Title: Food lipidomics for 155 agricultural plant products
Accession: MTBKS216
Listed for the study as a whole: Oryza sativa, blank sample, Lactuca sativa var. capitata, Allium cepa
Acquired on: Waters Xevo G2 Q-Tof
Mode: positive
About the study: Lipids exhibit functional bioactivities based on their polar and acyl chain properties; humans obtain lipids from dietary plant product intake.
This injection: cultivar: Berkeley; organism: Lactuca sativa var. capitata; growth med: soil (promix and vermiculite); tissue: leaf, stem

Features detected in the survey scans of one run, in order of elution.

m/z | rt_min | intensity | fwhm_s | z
782.537 | 8.98 | 3.8e2 | 4 | -
691.514 | 8.98 | 3.7e2 | 6 | -
759.569 | 8.98 | 3.1e2 | 4 | -
860.792 | 8.98 | 3.1e2 | 6 | -
894.567 | 8.98 | 3.0e2 | 6 | -
872.584 | 8.99 | 9.6e2 | 5 | -
979.831 | 8.99 | 6.4e2 | 4 | -
698.592 | 9.00 | 7.4e2 | 4 | -
818.771 | 9.00 | 3.5e2 | 5 | -
734.669 | 9.02 | 9.2e2 | 5 | 1
396.371 | 9.02 | 6.3e2 | 6 | -
893.539 | 9.02 | 5.7e2 | 6 | -
903.844 | 9.02 | 5.5e2 | 5 | -
563.542 | 9.02 | 5.0e2 | 4 | -
795.704 | 9.02 | 4.5e2 | 5 | -
674.692 | 9.02 | 4.5e2 | 3 | -
882.609 | 9.02 | 3.7e2 | 5 | -
299.272 | 9.02 | 3.0e2 | 4 | -
880.613 | 9.03 | 6.1e2 | 2 | -
338.343 | 9.03 | 3.9e2 | 4 | -
904.821 | 9.03 | 3.6e2 | 5 | -
734.683 | 9.04 | 8.4e2 | 4 | -
562.539 | 9.04 | 6.5e2 | 7 | -
167.031 | 9.04 | 4.9e2 | 5 | -
720.657 | 9.04 | 3.9e2 | 4 | -
191.178 | 9.04 | 3.0e2 | 7 | -
1022.899 | 9.05 | 6.1e2 | 4 | -
714.486 | 9.05 | 4.6e2 | 5 | -
715.510 | 9.05 | 4.4e2 | 8 | -
833.797 | 9.05 | 3.9e2 | 1 | -
712.491 | 9.05 | 9.0e2 | 11 | -
966.859 | 9.05 | 7.6e2 | 5 | 1
183.148 | 9.05 | 5.0e2 | 4 | -
697.583 | 9.05 | 4.6e2 | 3 | -
279.160 | 9.05 | 4.1e2 | 4 | -
756.559 | 9.05 | 4.1e2 | 1 | -
940.832 | 9.05 | 3.8e2 | 3 | -
941.852 | 9.05 | 3.5e2 | 2 | -
691.503 | 9.05 | 3.2e2 | 5 | -
802.777 | 9.06 | 8.4e2 | 3 | -
707.659 | 9.06 | 8.3e2 | 4 | -
708.686 | 9.06 | 4.3e2 | 2 | -
410.386 | 9.06 | 1.3e3 | 5 | -
1023.905 | 9.06 | 6.5e2 | 2 | -
169.132 | 9.06 | 5.5e2 | 3 | -
713.517 | 9.06 | 4.2e2 | 2 | -
688.492 | 9.06 | 4.1e2 | 20 | -
715.522 | 9.06 | 3.5e2 | 5 | -
882.625 | 9.06 | 3.1e2 | 2 | -
690.708 | 9.06 | 3.1e2 | 2 | -
697.479 | 9.06 | 3.0e2 | 4 | -
821.802 | 9.06 | 2.9e2 | 2 | -
188.958 | 9.06 | 6.4e2 | 3 | -
872.555 | 9.06 | 5.0e2 | 2 | -
1357.271 | 9.06 | 4.8e2 | 6 | -
129.102 | 9.06 | 4.7e2 | 12 | -
167.036 | 9.06 | 4.6e2 | 2 | -
940.862 | 9.06 | 3.5e2 | 2 | -
1022.868 | 9.07 | 4.6e2 | 4 | -
147.933 | 9.07 | 7.5e2 | 3 | -
149.931 | 9.08 | 1.1e3 | 4 | -
782.564 | 9.08 | 4.4e2 | 4 | -
871.576 | 9.08 | 1.5e3 | 13 | -
690.513 | 9.08 | 8.3e2 | 11 | -
758.568 | 9.08 | 6.8e2 | 5 | -
171.149 | 9.08 | 5.4e2 | 2 | -
893.556 | 9.09 | 6.0e2 | 3 | -
994.825 | 9.09 | 5.4e2 | 2 | -
662.677 | 9.09 | 4.8e2 | 3 | -
864.813 | 9.09 | 3.7e2 | 3 | -
391.284 | 9.09 | 1.4e3 | 6 | -
395.358 | 9.09 | 7.4e2 | 2 | -
648.673 | 9.09 | 3.2e2 | 2 | -
675.608 | 9.09 | 3.1e2 | 2 | -
151.119 | 9.09 | 6.0e2 | 2 | -
691.516 | 9.09 | 4.3e2 | 2 | -
690.499 | 9.10 | 7.9e2 | 2 | -
956.866 | 9.10 | 4.0e2 | 2 | -
664.697 | 9.10 | 3.7e2 | 3 | -
536.439 | 9.10 | 1.2e3 | 9 | 1
643.646 | 9.10 | 5.8e2 | 3 | -
872.608 | 9.10 | 5.0e2 | 3 | -
873.565 | 9.10 | 4.8e2 | 1 | -
902.812 | 9.11 | 4.4e2 | 3 | -
714.529 | 9.11 | 5.4e2 | 3 | -
691.506 | 9.11 | 3.5e2 | 3 | -
167.032 | 9.11 | 3.0e2 | 2 | -
707.645 | 9.12 | 6.3e2 | 3 | -
392.295 | 9.12 | 4.6e2 | 1 | -
790.737 | 9.12 | 4.1e2 | 1 | -
930.855 | 9.12 | 4.1e2 | 2 | -
188.957 | 9.12 | 1.3e3 | 3 | -
870.816 | 9.12 | 7.1e2 | 1 | -
995.891 | 9.13 | 5.7e2 | 2 | -
279.159 | 9.13 | 4.5e2 | 6 | -
955.868 | 9.13 | 4.5e2 | 3 | -
712.485 | 9.13 | 7.5e2 | 3 | -
970.870 | 9.13 | 4.1e2 | 4 | -
1019.879 | 9.13 | 4.1e2 | 1 | -
644.645 | 9.13 | 3.3e2 | 2 | -
756.571 | 9.13 | 3.2e2 | 2 | -
190.958 | 9.13 | 7.6e2 | 11 | -
842.791 | 9.13 | 5.0e2 | 2 | 1
535.423 | 9.13 | 4.7e2 | 3 | -
782.558 | 9.13 | 4.0e2 | 2 | 1
149.023 | 9.14 | 7.2e2 | 6 | -
1095.952 | 9.14 | 4.1e2 | 2 | -
898.846 | 9.14 | 4.0e2 | 1 | -
111.091 | 9.14 | 3.5e2 | 2 | -
537.430 | 9.14 | 3.0e2 | 2 | -
869.805 | 9.14 | 8.6e2 | 3 | -
929.846 | 9.14 | 8.4e2 | 2 | -
856.806 | 9.14 | 8.0e2 | 1 | 1
870.829 | 9.15 | 1.2e3 | 2 | 1
869.818 | 9.15 | 1.0e3 | 4 | -
706.640 | 9.15 | 8.2e2 | 2 | -
1069.727 | 9.15 | 5.0e2 | 2 | -
871.533 | 9.15 | 5.0e2 | 2 | -
713.502 | 9.15 | 4.5e2 | 2 | -
780.553 | 9.15 | 4.3e2 | 2 | -
1068.752 | 9.15 | 3.7e2 | 2 | -
129.102 | 9.15 | 3.5e2 | 14 | -
872.583 | 9.16 | 1.1e3 | 3 | -
715.504 | 9.16 | 8.6e2 | 2 | 1
147.930 | 9.16 | 8.6e2 | 5 | -
680.648 | 9.16 | 7.9e2 | 2 | -
955.859 | 9.16 | 5.6e2 | 3 | -
392.283 | 9.16 | 4.4e2 | 3 | -
893.514 | 9.16 | 3.5e2 | 2 | -
1019.890 | 9.16 | 1.2e3 | 2 | -
714.479 | 9.16 | 9.4e2 | 2 | -
170.129 | 9.17 | 1.1e3 | 14 | -
169.133 | 9.17 | 5.9e2 | 4 | -
599.512 | 9.17 | 5.0e2 | 2 | -
738.707 | 9.17 | 4.5e2 | 1 | -
694.652 | 9.17 | 3.7e2 | 3 | -
928.840 | 9.17 | 1.2e3 | 2 | -
695.489 | 9.17 | 4.3e2 | 3 | -
842.753 | 9.17 | 3.6e2 | 2 | -
391.284 | 9.17 | 1.4e3 | 10 | -
383.367 | 9.17 | 1.0e3 | 7 | -
1035.901 | 9.17 | 7.8e2 | 1 | -
833.744 | 9.17 | 6.2e2 | 4 | -
954.845 | 9.17 | 4.3e2 | 4 | -
1049.940 | 9.17 | 3.0e2 | 2 | -
1069.741 | 9.18 | 6.8e2 | 3 | -
1022.892 | 9.18 | 5.9e2 | 6 | -
1063.904 | 9.18 | 3.1e2 | 3 | -
890.796 | 9.18 | 6.4e2 | 4 | -
429.369 | 9.18 | 6.2e2 | 3 | -
1067.721 | 9.18 | 6.0e2 | 5 | -
1048.878 | 9.18 | 3.1e2 | 5 | -
716.530 | 9.18 | 3.0e2 | 3 | -
1020.910 | 9.19 | 1.0e3 | 4 | 1
1019.886 | 9.19 | 8.0e2 | 4 | -
183.146 | 9.19 | 4.0e2 | 6 | -
1084.696 | 9.19 | 3.9e2 | 2 | -
681.638 | 9.20 | 7.2e2 | 6 | -
691.514 | 9.20 | 5.7e2 | 3 | -
1036.906 | 9.20 | 4.7e2 | 9 | -
758.561 | 9.20 | 4.6e2 | 6 | -
689.523 | 9.20 | 3.1e2 | 3 | -
279.230 | 9.21 | 3.7e2 | 3 | -
997.800 | 9.22 | 9.0e2 | 8 | 1
1081.708 | 9.22 | 8.0e2 | 10 | -
890.041 | 9.22 | 4.9e2 | 4 | -
169.128 | 9.22 | 4.4e2 | 6 | -
1007.870 | 9.22 | 3.4e2 | 8 | -
680.636 | 9.23 | 1.2e3 | 8 | -
1083.716 | 9.23 | 1.0e3 | 4 | 1
1081.721 | 9.23 | 7.6e2 | 5 | -
766.655 | 9.23 | 3.5e2 | 12 | -
1070.747 | 9.23 | 3.3e2 | 4 | -
1063.878 | 9.24 | 8.6e2 | 4 | -
981.850 | 9.24 | 6.2e2 | 6 | -
677.639 | 9.24 | 3.8e2 | 4 | -
748.612 | 9.25 | 1.2e3 | 8 | 1
1020.874 | 9.25 | 8.5e2 | 2 | -
1108.938 | 9.25 | 5.1e2 | 9 | -
1013.767 | 9.25 | 3.5e2 | 5 | -
338.347 | 9.25 | 3.0e2 | 7 | -
692.635 | 9.26 | 1.3e3 | 6 | 1
980.893 | 9.26 | 1.1e3 | 5 | -
1082.718 | 9.26 | 6.9e2 | 9 | -
707.664 | 9.26 | 5.6e2 | 7 | -
956.886 | 9.26 | 3.3e2 | 5 | -
638.681 | 9.27 | 1.3e3 | 6 | -
706.652 | 9.27 | 1.2e3 | 5 | 1
690.504 | 9.27 | 1.2e3 | 8 | -
981.869 | 9.27 | 1.0e3 | 5 | 1
1062.895 | 9.27 | 4.2e2 | 6 | -
1109.914 | 9.27 | 4.1e2 | 5 | -
996.868 | 9.28 | 6.8e2 | 9 | -
1019.865 | 9.28 | 4.4e2 | 7 | -
575.500 | 9.28 | 4.2e2 | 8 | -
880.823 | 9.28 | 3.7e2 | 6 | -
714.507 | 9.30 | 1.4e3 | 5 | 1
892.529 | 9.30 | 7.6e2 | 6 | 1
149.929 | 9.30 | 6.3e2 | 5 | -
621.650 | 9.30 | 5.7e2 | 5 | -
784.554 | 9.30 | 5.3e2 | 9 | -
758.576 | 9.30 | 5.3e2 | 8 | -
639.670 | 9.30 | 4.9e2 | 7 | -
713.487 | 9.30 | 4.6e2 | 5 | -
888.757 | 9.30 | 3.4e2 | 5 | -
890.769 | 9.32 | 4.3e2 | 6 | -
889.783 | 9.32 | 4.2e2 | 4 | -
1050.912 | 9.32 | 3.5e2 | 5 | -
713.519 | 9.33 | 4.3e2 | 5 | -
779.749 | 9.33 | 3.8e2 | 4 | -
706.636 | 9.33 | 3.5e2 | 4 | -
904.779 | 9.33 | 3.4e2 | 7 | -
445.369 | 9.33 | 3.2e2 | 6 | -
712.486 | 9.34 | 8.7e2 | 13 | -
871.563 | 9.35 | 1.3e3 | 3 | -
677.623 | 9.35 | 1.1e3 | 6 | 1
1526.357 | 9.35 | 5.1e2 | 4 | -
395.371 | 9.35 | 4.3e2 | 8 | -
1372.295 | 9.35 | 4.1e2 | 4 | -
873.578 | 9.35 | 3.4e2 | 7 | -
677.611 | 9.35 | 7.7e2 | 8 | -
881.812 | 9.35 | 6.7e2 | 8 | -
890.788 | 9.35 | 4.0e2 | 3 | -
880.834 | 9.35 | 3.6e2 | 4 | -
782.566 | 9.35 | 3.2e2 | 4 | -
695.451 | 9.35 | 3.0e2 | 5 | -
536.431 | 9.36 | 9.0e2 | 9 | 1
778.764 | 9.36 | 5.6e2 | 2 | -
968.871 | 9.36 | 4.4e2 | 5 | -
229.195 | 9.36 | 3.8e2 | 2 | -
392.291 | 9.36 | 3.0e2 | 4 | -
682.644 | 9.36 | 9.0e2 | 6 | -
338.341 | 9.36 | 6.1e2 | 2 | -
683.668 | 9.36 | 4.5e2 | 4 | -
692.528 | 9.36 | 3.7e2 | 1 | -
1359.282 | 9.37 | 9.7e2 | 3 | -
1371.275 | 9.37 | 7.2e2 | 2 | -
188.961 | 9.37 | 5.8e2 | 4 | -
859.800 | 9.37 | 4.8e2 | 3 | -
563.539 | 9.37 | 3.9e2 | 3 | -
722.683 | 9.37 | 3.4e2 | 6 | -
696.657 | 9.37 | 1.3e3 | 3 | -
860.809 | 9.37 | 6.0e2 | 5 | -
1373.289 | 9.38 | 4.7e2 | 5 | -
190.958 | 9.38 | 8.4e2 | 4 | -
737.700 | 9.38 | 4.2e2 | 7 | -
395.366 | 9.38 | 4.0e2 | 3 | -
699.603 | 9.38 | 3.7e2 | 2 | -
155.121 | 9.38 | 3.1e2 | 3 | -
545.491 | 9.38 | 1.2e3 | 2 | -
714.500 | 9.38 | 1.2e3 | 10 | -
690.496 | 9.38 | 9.4e2 | 6 | -
1372.264 | 9.38 | 7.2e2 | 4 | -
149.933 | 9.38 | 6.0e2 | 3 | -
688.494 | 9.38 | 4.8e2 | 13 | -
713.501 | 9.39 | 5.2e2 | 3 | -
125.106 | 9.39 | 3.4e2 | 3 | -
1330.228 | 9.39 | 3.1e2 | 3 | -
904.830 | 9.40 | 1.0e3 | 5 | -
716.509 | 9.40 | 4.9e2 | 2 | -
783.522 | 9.40 | 4.8e2 | 2 | -
820.816 | 9.40 | 3.5e2 | 3 | -
158.161 | 9.40 | 3.4e2 | 2 | -
723.674 | 9.41 | 4.2e2 | 3 | -
736.691 | 9.41 | 6.3e2 | 2 | -
169.135 | 9.41 | 6.0e2 | 10 | -
804.773 | 9.41 | 3.6e2 | 5 | 1
183.148 | 9.41 | 3.5e2 | 2 | -
683.640 | 9.41 | 3.4e2 | 2 | -
905.832 | 9.42 | 6.0e2 | 3 | -
1361.272 | 9.42 | 4.3e2 | 3 | -
129.103 | 9.42 | 3.9e2 | 4 | -
980.841 | 9.42 | 3.4e2 | 2 | -
149.929 | 9.42 | 8.5e2 | 1 | -
688.478 | 9.42 | 4.1e2 | 4 | -
784.525 | 9.42 | 3.7e2 | 1 | -
715.511 | 9.42 | 6.3e2 | 2 | -
894.518 | 9.42 | 4.9e2 | 1 | -
880.816 | 9.42 | 3.4e2 | 2 | -
338.346 | 9.42 | 3.0e2 | 4 | -
190.957 | 9.43 | 8.1e2 | 5 | -
169.131 | 9.43 | 5.8e2 | 4 | -
894.547 | 9.43 | 5.6e2 | 3 | -
1371.303 | 9.43 | 4.9e2 | 2 | -
697.646 | 9.43 | 3.9e2 | 1 | -
1372.262 | 9.43 | 3.9e2 | 1 | -
893.568 | 9.43 | 3.7e2 | 2 | -
410.384 | 9.43 | 1.4e3 | 3 | -
188.958 | 9.43 | 9.0e2 | 7 | -
994.859 | 9.43 | 7.6e2 | 3 | -
872.557 | 9.43 | 6.8e2 | 3 | -
1006.894 | 9.43 | 5.7e2 | 2 | -
990.945 | 9.43 | 5.6e2 | 2 | -
981.873 | 9.43 | 5.1e2 | 4 | -
645.658 | 9.43 | 4.8e2 | 2 | 1
780.544 | 9.43 | 4.0e2 | 1 | -
129.100 | 9.43 | 3.8e2 | 4 | -
930.858 | 9.44 | 6.6e2 | 1 | -
782.560 | 9.44 | 3.5e2 | 2 | -
664.674 | 9.44 | 3.3e2 | 3 | -
716.514 | 9.44 | 3.3e2 | 4 | -
831.780 | 9.44 | 1.0e3 | 1 | -
758.564 | 9.44 | 4.4e2 | 3 | -
171.141 | 9.44 | 3.6e2 | 2 | -
170.127 | 9.45 | 1.2e3 | 2 | -
980.866 | 9.45 | 7.4e2 | 4 | -
893.547 | 9.45 | 5.5e2 | 5 | -
931.848 | 9.45 | 4.1e2 | 4 | -
425.801 | 9.45 | 3.3e2 | 6 | -
645.647 | 9.45 | 6.4e2 | 3 | -
279.159 | 9.45 | 4.3e2 | 4 | -
756.565 | 9.46 | 8.1e2 | 2 | -
846.813 | 9.46 | 5.7e2 | 2 | -
673.475 | 9.46 | 3.1e2 | 2 | -
980.844 | 9.46 | 5.8e2 | 3 | -
904.849 | 9.46 | 3.5e2 | 3 | -
536.441 | 9.46 | 9.3e2 | 5 | 1
990.945 | 9.46 | 4.6e2 | 2 | -
833.831 | 9.46 | 3.4e2 | 2 | -
1007.879 | 9.47 | 7.5e2 | 2 | -
167.034 | 9.47 | 6.1e2 | 2 | -
1007.917 | 9.47 | 3.7e2 | 2 | -
147.934 | 9.48 | 7.0e2 | 1 | -
169.139 | 9.48 | 5.2e2 | 3 | -
688.489 | 9.48 | 4.0e2 | 4 | 1
170.129 | 9.48 | 1.2e3 | 15 | -
537.447 | 9.48 | 5.2e2 | 3 | -
981.850 | 9.48 | 3.9e2 | 2 | -
147.931 | 9.49 | 9.3e2 | 6 | -
691.509 | 9.49 | 3.9e2 | 2 | -
199.166 | 9.49 | 3.0e2 | 1 | -
820.788 | 9.49 | 7.1e2 | 5 | -
712.480 | 9.49 | 6.7e2 | 4 | -
425.792 | 9.49 | 3.6e2 | 2 | -
889.815 | 9.49 | 3.6e2 | 2 | -
908.647 | 9.50 | 6.1e2 | 3 | -
339.305 | 9.50 | 6.1e2 | 2 | -
392.286 | 9.50 | 4.6e2 | 3 | -
872.611 | 9.50 | 3.1e2 | 2 | -
171.147 | 9.50 | 4.1e2 | 4 | -
552.422 | 9.50 | 3.0e2 | 2 | -
149.931 | 9.50 | 1.1e3 | 7 | -
832.800 | 9.50 | 7.4e2 | 6 | 1
695.458 | 9.50 | 5.8e2 | 2 | -
758.575 | 9.50 | 4.9e2 | 2 | 1
872.563 | 9.51 | 6.9e2 | 3 | -
910.659 | 9.51 | 5.0e2 | 3 | -
756.552 | 9.51 | 3.2e2 | 4 | -
847.823 | 9.51 | 3.0e2 | 2 | -
861.804 | 9.52 | 1.1e3 | 4 | -
908.664 | 9.52 | 6.8e2 | 3 | -
888.813 | 9.52 | 6.5e2 | 2 | -
871.544 | 9.52 | 6.6e2 | 2 | -
968.855 | 9.52 | 6.5e2 | 2 | 1
846.804 | 9.52 | 6.4e2 | 3 | -
391.293 | 9.52 | 6.3e2 | 2 | -
713.489 | 9.52 | 4.6e2 | 2 | -
190.954 | 9.52 | 4.5e2 | 2 | -
824.749 | 9.52 | 3.1e2 | 6 | -
831.801 | 9.53 | 1.2e3 | 2 | -
909.653 | 9.53 | 9.5e2 | 3 | -
907.638 | 9.53 | 7.9e2 | 6 | -
715.518 | 9.53 | 4.7e2 | 6 | -
463.426 | 9.53 | 4.5e2 | 4 | -
327.303 | 9.53 | 4.4e2 | 4 | -
716.497 | 9.53 | 3.6e2 | 2 | -
860.798 | 9.53 | 1.4e3 | 2 | -
907.656 | 9.53 | 1.1e3 | 4 | -
169.132 | 9.53 | 4.8e2 | 4 | -
844.807 | 9.53 | 4.3e2 | 3 | -
410.391 | 9.53 | 4.0e2 | 2 | -
547.509 | 9.53 | 8.0e2 | 2 | -
409.376 | 9.53 | 7.4e2 | 2 | -
353.322 | 9.53 | 3.7e2 | 2 | -
895.543 | 9.53 | 3.2e2 | 2 | -
536.433 | 9.54 | 1.4e3 | 12 | -
129.104 | 9.54 | 3.1e2 | 2 | -
894.567 | 9.54 | 4.2e2 | 4 | -
846.822 | 9.54 | 3.7e2 | 3 | -
409.389 | 9.55 | 9.7e2 | 2 | -
190.960 | 9.55 | 7.3e2 | 4 | -
873.591 | 9.55 | 5.1e2 | 3 | -
782.559 | 9.55 | 3.9e2 | 2 | -
575.520 | 9.55 | 3.1e2 | 2 | -
909.642 | 9.55 | 1.1e3 | 5 | -
872.576 | 9.55 | 9.9e2 | 11 | -
758.561 | 9.55 | 5.3e2 | 8 | -
537.435 | 9.55 | 4.4e2 | 3 | -
139.122 | 9.55 | 4.1e2 | 2 | -
983.916 | 9.55 | 3.8e2 | 2 | -
445.367 | 9.56 | 4.5e2 | 2 | -
429.372 | 9.56 | 3.5e2 | 3 | -
714.509 | 9.56 | 8.9e2 | 3 | -
241.206 | 9.56 | 4.0e2 | 1 | -
930.847 | 9.57 | 4.7e2 | 3 | -
190.966 | 9.57 | 3.6e2 | 2 | -
409.375 | 9.57 | 1.3e3 | 2 | -
821.780 | 9.57 | 4.1e2 | 2 | -
859.766 | 9.57 | 6.9e2 | 2 | -
169.128 | 9.57 | 6.7e2 | 2 | -
